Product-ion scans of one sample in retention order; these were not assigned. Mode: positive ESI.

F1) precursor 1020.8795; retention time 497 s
115.113[49%]
117.086[51%]
170.946[47%]
173.156[62%]
231.195[100%]
275.225[49%]
289.245[60%]
346.983[53%]
347.268[51%]
360.224[49%]

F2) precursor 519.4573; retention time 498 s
115.113[16%]
117.090[25%]
173.155[57%]
231.194[19%]
269.719[17%]
510.893[100%]
511.394[66%]
511.888[18%]
513.373[48%]
513.871[38%]

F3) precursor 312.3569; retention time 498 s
105.033[50%]
105.055[20%]
123.081[18%]
149.061[100%]
247.096[24%]
290.721[18%]
294.299[17%]
296.889[30%]

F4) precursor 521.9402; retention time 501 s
173.155[36%]
231.197[23%]
510.890[100%]
511.396[51%]
511.899[25%]
513.367[44%]
513.870[34%]
514.373[26%]
519.399[41%]
519.909[27%]

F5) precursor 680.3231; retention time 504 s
337.105[60%]
338.109[11%]
339.114[3%]
365.137[100%]
366.140[28%]
367.139[5%]

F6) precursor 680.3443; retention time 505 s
89.060[2%]
249.901[2%]
268.260[2%]
337.105[49%]
338.109[13%]
339.110[3%]
365.135[100%]
366.141[20%]
367.141[6%]
626.797[3%]

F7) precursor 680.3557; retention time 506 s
101.075[2%]
118.095[2%]
137.064[2%]
302.237[2%]
337.104[40%]
338.110[12%]
339.111[3%]
365.136[100%]
366.138[22%]
367.144[5%]

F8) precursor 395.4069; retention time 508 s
105.070[37%]
107.084[46%]
119.083[48%]
128.063[44%]
131.084[42%]
133.102[53%]
147.116[50%]
159.118[74%]
241.193[100%]
255.210[38%]

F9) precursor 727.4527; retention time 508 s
199.124[8%]
215.142[10%]
337.104[100%]
338.106[29%]
381.110[10%]
383.108[9%]
384.104[8%]
384.175[7%]
425.328[9%]
503.294[7%]

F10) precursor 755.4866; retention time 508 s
174.160[7%]
269.714[8%]
283.268[7%]
313.145[7%]
326.334[7%]
337.106[8%]
339.908[9%]
365.136[100%]
366.136[28%]
367.141[19%]

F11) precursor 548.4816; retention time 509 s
173.154[18%]
175.135[12%]
231.194[14%]
233.179[12%]
269.721[18%]
539.912[100%]
540.417[50%]
540.915[23%]
542.392[32%]
542.894[26%]

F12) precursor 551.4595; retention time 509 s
115.112[33%]
173.153[55%]
539.913[71%]
540.412[98%]
540.924[45%]
542.392[56%]
542.895[28%]
548.427[100%]
548.928[84%]
549.427[56%]

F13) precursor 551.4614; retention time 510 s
173.154[53%]
214.157[35%]
539.914[89%]
540.416[77%]
542.395[48%]
542.893[39%]
548.425[70%]
548.926[100%]
549.427[44%]
549.932[29%]

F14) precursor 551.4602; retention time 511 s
173.153[64%]
231.197[39%]
539.912[83%]
540.414[99%]
540.916[47%]
542.389[64%]
542.889[36%]
548.426[84%]
548.929[100%]
549.429[43%]

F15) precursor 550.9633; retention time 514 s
173.155[43%]
231.196[42%]
539.912[100%]
540.416[76%]
542.391[26%]
542.889[23%]
543.902[32%]
548.425[100%]
548.923[53%]
549.430[44%]

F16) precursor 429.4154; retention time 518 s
93.068[61%]
107.047[68%]
121.102[98%]
122.115[66%]
129.068[66%]
135.117[66%]
162.105[61%]
175.110[100%]
226.953[95%]
411.346[100%]

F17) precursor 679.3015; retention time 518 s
163.150[2%]
243.093[3%]
337.037[3%]
337.104[41%]
338.111[12%]
365.136[100%]
366.138[28%]
367.144[3%]
400.298[2%]
491.459[2%]

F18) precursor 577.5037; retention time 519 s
173.155[29%]
231.197[36%]
261.109[39%]
264.134[23%]
337.104[42%]
365.136[71%]
568.936[100%]
569.438[67%]
571.405[29%]
571.914[44%]

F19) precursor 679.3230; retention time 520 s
233.181[2%]
269.708[2%]
330.246[2%]
337.106[40%]
338.109[10%]
339.112[5%]
365.136[100%]
366.139[22%]
367.142[4%]
458.056[2%]

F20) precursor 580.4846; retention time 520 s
173.153[55%]
568.932[47%]
569.435[43%]
569.930[50%]
571.907[43%]
572.406[25%]
577.446[100%]
577.947[93%]
578.451[54%]
578.952[32%]

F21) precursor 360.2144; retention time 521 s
104.872[2%]
105.033[23%]
106.035[6%]
163.075[100%]
164.078[11%]
221.124[2%]
279.203[2%]
343.147[2%]

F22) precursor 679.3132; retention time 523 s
337.104[64%]
338.109[12%]
365.136[100%]
365.234[3%]
366.138[22%]
367.143[9%]

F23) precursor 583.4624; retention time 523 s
173.154[11%]
231.194[13%]
571.416[15%]
571.913[20%]
572.412[18%]
572.930[13%]
579.924[94%]
580.426[100%]
580.926[85%]
581.429[29%]

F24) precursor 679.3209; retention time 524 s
337.105[48%]
338.108[10%]
365.137[100%]
366.138[26%]
367.142[4%]

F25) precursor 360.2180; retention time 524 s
105.033[25%]
106.038[3%]
163.075[100%]
163.106[2%]
164.078[11%]
191.066[2%]

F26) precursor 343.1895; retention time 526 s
105.033[69%]
106.035[9%]
107.968[7%]
163.075[100%]
164.079[10%]
175.954[7%]
297.901[8%]
327.214[6%]
341.272[6%]
341.400[9%]

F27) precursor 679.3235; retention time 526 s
337.104[40%]
338.110[8%]
365.135[100%]
366.139[22%]
367.141[2%]

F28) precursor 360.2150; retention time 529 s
105.033[32%]
106.036[3%]
149.020[3%]
163.076[100%]
164.079[14%]
165.075[2%]
202.016[2%]

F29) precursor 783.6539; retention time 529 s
117.090[17%]
231.198[14%]
337.099[26%]
365.136[100%]
366.135[30%]
367.140[13%]
780.590[47%]
781.109[41%]
781.593[34%]
782.097[27%]

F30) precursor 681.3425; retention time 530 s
337.105[45%]
338.107[13%]
339.110[3%]
365.136[100%]
366.139[26%]
367.144[5%]
495.261[2%]

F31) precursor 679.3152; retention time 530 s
337.105[47%]
338.106[9%]
339.113[3%]
365.136[100%]
366.139[25%]
367.145[3%]

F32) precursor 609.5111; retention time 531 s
157.119[32%]
173.153[23%]
241.206[24%]
597.955[41%]
598.465[28%]
600.433[24%]
600.924[33%]
606.469[96%]
606.974[100%]
607.468[69%]

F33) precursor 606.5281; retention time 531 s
115.112[31%]
173.153[45%]
269.720[24%]
298.743[29%]
365.133[35%]
366.137[40%]
597.957[85%]
598.452[100%]
598.960[23%]
600.439[31%]

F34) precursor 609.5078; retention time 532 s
115.111[26%]
173.154[27%]
175.138[24%]
214.152[40%]
423.357[61%]
597.954[62%]
598.460[31%]
606.469[100%]
606.966[92%]
607.469[70%]

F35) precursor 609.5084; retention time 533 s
115.112[14%]
173.155[23%]
423.361[24%]
597.955[45%]
598.456[32%]
600.436[19%]
606.466[100%]
606.970[77%]
607.471[48%]
607.969[23%]

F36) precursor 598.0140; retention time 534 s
115.112[67%]
173.153[100%]
174.154[47%]
175.135[36%]
231.196[47%]
232.194[36%]
233.177[36%]
269.718[55%]
289.238[79%]
299.239[36%]

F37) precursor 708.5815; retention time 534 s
365.136[100%]
365.249[3%]
366.138[24%]
367.141[7%]
383.139[8%]
439.206[12%]
495.259[4%]
608.401[3%]
663.451[14%]
664.459[7%]

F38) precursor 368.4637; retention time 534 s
161.132[4%]
175.960[4%]
183.104[4%]
214.964[4%]
243.105[3%]
284.303[3%]
289.181[3%]
365.140[4%]
366.138[100%]

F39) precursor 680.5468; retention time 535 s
327.079[6%]
337.106[41%]
338.109[8%]
365.136[100%]
366.140[20%]
383.140[5%]
384.142[4%]
439.203[5%]
663.452[18%]
664.455[8%]

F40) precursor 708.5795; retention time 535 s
327.076[3%]
365.137[100%]
366.139[26%]
367.145[4%]
383.139[10%]
439.206[12%]
440.204[5%]
495.262[4%]
663.453[10%]
664.452[7%]

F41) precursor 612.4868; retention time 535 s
115.112[6%]
173.153[9%]
214.155[9%]
600.936[8%]
601.430[6%]
608.947[56%]
609.448[100%]
609.947[52%]
610.451[27%]
610.962[6%]

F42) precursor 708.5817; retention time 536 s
365.137[100%]
366.139[30%]
367.139[4%]
383.137[13%]
439.203[12%]
440.205[7%]
495.269[7%]
496.267[5%]
663.450[18%]
664.462[9%]

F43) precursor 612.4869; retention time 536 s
214.155[8%]
231.196[9%]
243.167[9%]
600.435[11%]
601.437[12%]
608.947[91%]
609.445[100%]
609.948[90%]
610.446[27%]
610.951[9%]

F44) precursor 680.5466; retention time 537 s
327.078[11%]
337.105[49%]
338.108[12%]
365.136[100%]
366.137[35%]
383.141[17%]
439.202[18%]
495.267[10%]
663.453[37%]
664.452[22%]

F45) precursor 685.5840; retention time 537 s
365.130[86%]
368.145[63%]
394.804[55%]
496.269[84%]
552.335[67%]
553.341[63%]
665.463[98%]
666.463[57%]
677.500[84%]
683.199[100%]

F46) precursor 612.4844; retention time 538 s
173.152[13%]
214.151[12%]
243.174[12%]
337.104[12%]
369.261[16%]
600.431[15%]
608.947[76%]
609.444[100%]
609.948[66%]
610.446[32%]

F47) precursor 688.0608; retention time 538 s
157.123[12%]
337.106[7%]
609.453[5%]
676.996[15%]
677.486[8%]
685.436[100%]
685.509[35%]
686.019[43%]
686.437[37%]
686.518[12%]

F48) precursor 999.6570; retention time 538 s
119.085[9%]
173.154[9%]
243.093[9%]
337.106[100%]
338.108[28%]
369.884[8%]
386.798[8%]
496.285[10%]
685.433[32%]
686.435[17%]

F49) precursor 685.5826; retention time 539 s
157.125[40%]
173.152[43%]
365.138[50%]
366.137[47%]
551.328[50%]
553.333[96%]
609.397[42%]
665.457[100%]
677.005[56%]
677.490[49%]

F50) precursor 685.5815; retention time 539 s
157.121[59%]
338.107[67%]
365.137[93%]
495.269[59%]
552.329[60%]
554.329[57%]
609.394[55%]
665.462[93%]
677.499[100%]
682.829[81%]

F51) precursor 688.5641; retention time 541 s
117.090[17%]
175.134[12%]
254.231[11%]
365.138[12%]
685.434[100%]
685.506[26%]
686.016[25%]
686.436[47%]
686.501[22%]
687.017[11%]

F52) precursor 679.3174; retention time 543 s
327.081[3%]
337.107[62%]
338.110[14%]
339.113[3%]
365.137[100%]
365.192[3%]
366.138[27%]
367.141[3%]
439.200[7%]
663.457[11%]

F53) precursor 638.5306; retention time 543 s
115.112[56%]
117.089[30%]
325.198[39%]
337.102[26%]
365.136[36%]
627.477[30%]
635.485[73%]
635.992[90%]
636.490[100%]
636.994[30%]

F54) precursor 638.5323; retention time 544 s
115.112[11%]
173.154[16%]
331.207[10%]
627.476[26%]
627.983[11%]
629.456[14%]
629.954[11%]
635.490[100%]
635.992[79%]
636.490[47%]

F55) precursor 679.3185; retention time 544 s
337.107[42%]
338.107[13%]
365.136[100%]
366.139[27%]
367.141[7%]
384.140[3%]
663.449[7%]

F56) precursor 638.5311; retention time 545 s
115.110[19%]
117.091[13%]
173.151[27%]
626.977[25%]
627.481[25%]
629.449[26%]
635.488[83%]
635.991[100%]
636.488[68%]
636.986[15%]

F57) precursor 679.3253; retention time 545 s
214.155[3%]
298.746[3%]
337.105[58%]
338.108[15%]
339.111[4%]
365.137[100%]
366.140[26%]
367.141[6%]
439.210[3%]
663.450[7%]

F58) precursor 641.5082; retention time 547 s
117.091[6%]
173.154[14%]
272.194[7%]
272.700[8%]
629.953[6%]
637.967[78%]
638.470[100%]
638.973[44%]
639.470[17%]
639.975[9%]

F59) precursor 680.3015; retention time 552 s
337.106[51%]
338.109[13%]
339.114[3%]
365.136[100%]
366.139[24%]
367.143[3%]
383.142[3%]

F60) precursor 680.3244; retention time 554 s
173.157[2%]
337.106[53%]
338.106[11%]
365.136[100%]
366.141[17%]
367.145[3%]
383.145[2%]
663.459[4%]
664.453[2%]

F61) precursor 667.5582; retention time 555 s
115.111[34%]
173.152[52%]
337.107[24%]
655.992[26%]
656.493[27%]
664.155[28%]
664.506[100%]
665.010[57%]
665.511[80%]
666.011[43%]

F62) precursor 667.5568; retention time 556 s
173.154[22%]
233.178[13%]
289.235[11%]
655.992[20%]
656.502[10%]
657.001[10%]
664.510[52%]
665.014[100%]
665.513[52%]
666.011[26%]

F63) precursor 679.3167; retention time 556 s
337.104[49%]
338.109[11%]
339.107[2%]
365.137[100%]
366.140[25%]
367.144[4%]

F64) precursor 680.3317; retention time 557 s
337.104[46%]
338.108[11%]
365.136[100%]
366.140[17%]
367.141[4%]

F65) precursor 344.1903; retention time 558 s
77.093[7%]
105.033[35%]
105.067[7%]
107.975[10%]
138.926[7%]
144.930[10%]
163.075[100%]
164.080[11%]
190.904[7%]
261.108[9%]

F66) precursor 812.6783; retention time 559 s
173.150[24%]
212.167[11%]
298.749[12%]
365.137[35%]
366.139[14%]
802.106[15%]
809.613[69%]
810.114[100%]
810.620[25%]
811.125[22%]

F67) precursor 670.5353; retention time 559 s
173.156[12%]
231.190[6%]
233.173[9%]
301.220[7%]
658.981[13%]
666.986[84%]
667.488[100%]
667.987[67%]
668.493[27%]
668.999[12%]

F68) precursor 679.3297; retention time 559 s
173.153[2%]
231.192[2%]
337.104[53%]
338.108[11%]
339.108[5%]
365.136[100%]
366.140[27%]
663.450[2%]
677.462[2%]

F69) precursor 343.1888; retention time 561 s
105.034[58%]
106.037[9%]
107.968[8%]
149.054[6%]
163.075[100%]
164.079[32%]
205.074[5%]
253.193[5%]
341.170[5%]
341.264[7%]

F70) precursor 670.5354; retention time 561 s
115.111[5%]
173.152[6%]
429.278[4%]
658.470[6%]
658.983[6%]
666.986[70%]
667.490[100%]
667.992[57%]
668.494[16%]
668.988[7%]

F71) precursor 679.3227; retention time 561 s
337.105[44%]
338.106[10%]
339.113[2%]
365.136[100%]
366.139[29%]
367.145[3%]
663.454[3%]

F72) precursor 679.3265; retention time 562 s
133.104[2%]
175.134[2%]
337.105[62%]
338.108[10%]
365.136[100%]
366.138[16%]
367.139[5%]
677.443[3%]

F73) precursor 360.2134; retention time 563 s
105.033[20%]
106.036[4%]
163.075[100%]
164.079[12%]
165.076[4%]

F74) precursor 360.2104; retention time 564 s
105.033[22%]
106.036[3%]
163.076[100%]
164.079[12%]
165.085[2%]

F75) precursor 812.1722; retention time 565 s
115.111[10%]
173.154[13%]
175.134[17%]
291.213[9%]
365.135[100%]
366.141[29%]
367.144[10%]
809.622[87%]
810.113[75%]
810.616[35%]

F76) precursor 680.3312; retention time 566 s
327.083[3%]
337.106[36%]
338.106[11%]
365.137[100%]
366.139[21%]
367.140[6%]
385.154[3%]
677.458[2%]
677.514[2%]

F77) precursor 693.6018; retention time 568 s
173.155[100%]
174.157[61%]
175.135[77%]
231.192[62%]
365.137[59%]
381.110[66%]
685.014[84%]
685.516[62%]
691.453[75%]
691.493[62%]

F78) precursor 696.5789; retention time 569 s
115.112[17%]
173.154[11%]
231.197[13%]
379.917[14%]
685.523[12%]
693.529[100%]
694.030[51%]
694.528[57%]
695.036[12%]
696.578[15%]

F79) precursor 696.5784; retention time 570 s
117.090[8%]
173.153[11%]
231.196[8%]
337.101[8%]
381.115[9%]
685.012[7%]
693.532[99%]
694.033[100%]
694.533[39%]
695.035[19%]

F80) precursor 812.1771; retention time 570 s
115.113[12%]
173.155[18%]
232.895[7%]
272.195[7%]
522.406[7%]
530.910[7%]
740.978[8%]
809.617[52%]
810.118[100%]
810.613[38%]

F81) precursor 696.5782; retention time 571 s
117.089[8%]
173.153[14%]
381.112[7%]
685.015[7%]
685.520[9%]
687.996[6%]
693.531[100%]
694.030[84%]
694.533[50%]
695.031[16%]

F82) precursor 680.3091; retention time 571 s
117.089[2%]
233.174[2%]
269.721[4%]
337.105[43%]
338.107[7%]
365.136[100%]
366.138[24%]
367.142[5%]
368.147[2%]
663.460[2%]

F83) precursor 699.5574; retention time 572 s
115.112[4%]
173.152[9%]
337.105[5%]
371.236[4%]
688.004[8%]
696.011[75%]
696.510[100%]
697.014[50%]
697.513[19%]
698.019[10%]

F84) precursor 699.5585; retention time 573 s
115.110[5%]
163.074[6%]
173.153[10%]
243.179[6%]
429.297[5%]
696.010[78%]
696.512[100%]
697.013[58%]
697.513[30%]
698.014[9%]

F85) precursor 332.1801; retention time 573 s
97.062[4%]
105.034[26%]
149.060[100%]
149.178[4%]
150.063[17%]
151.068[4%]
184.039[4%]
234.059[4%]
248.109[4%]
290.908[4%]

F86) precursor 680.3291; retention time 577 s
337.105[60%]
338.106[12%]
339.113[4%]
365.136[100%]
366.140[24%]
367.142[4%]

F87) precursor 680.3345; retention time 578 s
337.105[51%]
338.106[10%]
339.106[3%]
365.136[100%]
366.139[19%]
367.140[4%]

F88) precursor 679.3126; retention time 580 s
337.106[54%]
338.109[11%]
365.136[100%]
366.139[22%]
367.141[3%]

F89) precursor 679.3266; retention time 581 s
173.154[3%]
337.105[47%]
338.108[12%]
339.108[4%]
365.136[100%]
366.139[21%]
367.143[3%]

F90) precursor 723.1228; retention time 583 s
115.113[35%]
173.152[35%]
174.159[22%]
381.108[100%]
714.040[25%]
714.523[31%]
720.553[23%]
720.626[27%]
721.319[47%]
721.535[26%]

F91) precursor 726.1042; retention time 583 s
117.091[13%]
173.152[15%]
337.108[11%]
381.114[16%]
684.369[10%]
714.541[11%]
722.554[47%]
723.055[100%]
723.554[79%]
724.047[12%]

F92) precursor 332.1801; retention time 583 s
105.034[29%]
125.097[4%]
149.060[100%]
150.061[11%]
267.021[4%]
271.127[5%]

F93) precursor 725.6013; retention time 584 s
115.113[11%]
117.090[7%]
173.156[11%]
337.100[6%]
381.109[9%]
714.040[7%]
722.550[88%]
723.057[100%]
723.554[44%]
724.053[16%]

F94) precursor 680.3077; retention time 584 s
301.216[4%]
327.780[2%]
337.107[52%]
338.109[13%]
365.136[100%]
366.140[27%]
367.141[4%]
368.138[2%]
663.434[2%]
663.480[3%]

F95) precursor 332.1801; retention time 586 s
89.886[3%]
105.034[14%]
106.961[3%]
107.969[3%]
120.085[3%]
149.060[100%]
150.063[35%]
151.069[3%]
158.997[3%]
228.036[3%]

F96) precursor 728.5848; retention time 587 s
289.240[9%]
337.110[5%]
369.257[6%]
724.557[6%]
725.031[80%]
725.530[100%]
725.621[5%]
726.032[38%]
726.535[17%]
727.037[11%]

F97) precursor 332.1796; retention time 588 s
105.033[29%]
106.037[5%]
148.938[4%]
148.983[5%]
149.060[100%]
150.064[22%]
151.066[4%]
151.095[5%]
269.875[4%]
295.187[4%]

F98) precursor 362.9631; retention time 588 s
105.034[23%]
106.036[18%]
107.968[5%]
142.115[5%]
158.964[5%]
163.075[100%]
164.081[27%]
165.086[6%]
226.953[7%]
243.100[22%]

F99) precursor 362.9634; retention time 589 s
105.033[36%]
106.037[9%]
158.961[15%]
163.076[100%]
164.079[23%]
226.950[14%]
239.914[6%]
243.095[15%]
316.242[6%]
348.332[6%]

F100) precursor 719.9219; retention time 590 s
115.109[71%]
173.153[100%]
231.197[69%]
233.173[47%]
269.719[58%]
289.241[46%]
327.758[46%]
347.285[64%]
714.041[61%]
714.540[47%]

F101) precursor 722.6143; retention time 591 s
173.154[100%]
214.155[33%]
231.194[40%]
243.177[26%]
269.719[29%]
272.201[24%]
289.237[26%]
298.743[26%]
347.276[24%]
381.107[41%]

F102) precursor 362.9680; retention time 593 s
91.049[5%]
105.035[23%]
158.964[16%]
163.076[100%]
164.079[23%]
165.091[4%]
226.951[15%]
243.101[4%]
337.903[5%]
361.210[4%]

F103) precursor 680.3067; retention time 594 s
226.954[2%]
251.147[2%]
282.940[2%]
337.105[43%]
338.111[13%]
360.293[2%]
365.136[100%]
366.142[16%]
367.143[4%]
368.135[3%]

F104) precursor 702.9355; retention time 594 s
158.962[8%]
167.128[11%]
173.155[8%]
192.101[8%]
229.808[9%]
289.939[11%]
297.881[7%]
323.883[8%]
365.135[100%]
409.255[10%]

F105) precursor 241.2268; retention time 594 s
96.935[67%]
105.034[67%]
125.988[63%]
201.974[100%]
207.057[97%]
215.925[63%]
226.059[67%]
226.942[67%]
238.954[67%]
239.089[70%]

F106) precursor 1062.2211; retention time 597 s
98.069[10%]
112.085[16%]
141.113[100%]
142.117[11%]
179.112[7%]
239.148[8%]
296.085[7%]
401.222[6%]
429.270[6%]
799.120[7%]

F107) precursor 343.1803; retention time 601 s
105.044[41%]
106.050[7%]
160.072[6%]
163.091[100%]
164.096[15%]
167.880[5%]
223.066[5%]
271.825[5%]
272.912[5%]
279.926[6%]

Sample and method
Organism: Homo sapiens
Instrument: maXis
Study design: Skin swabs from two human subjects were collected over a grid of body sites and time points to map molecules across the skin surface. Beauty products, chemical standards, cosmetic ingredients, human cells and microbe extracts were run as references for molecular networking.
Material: skin swab
Dataset: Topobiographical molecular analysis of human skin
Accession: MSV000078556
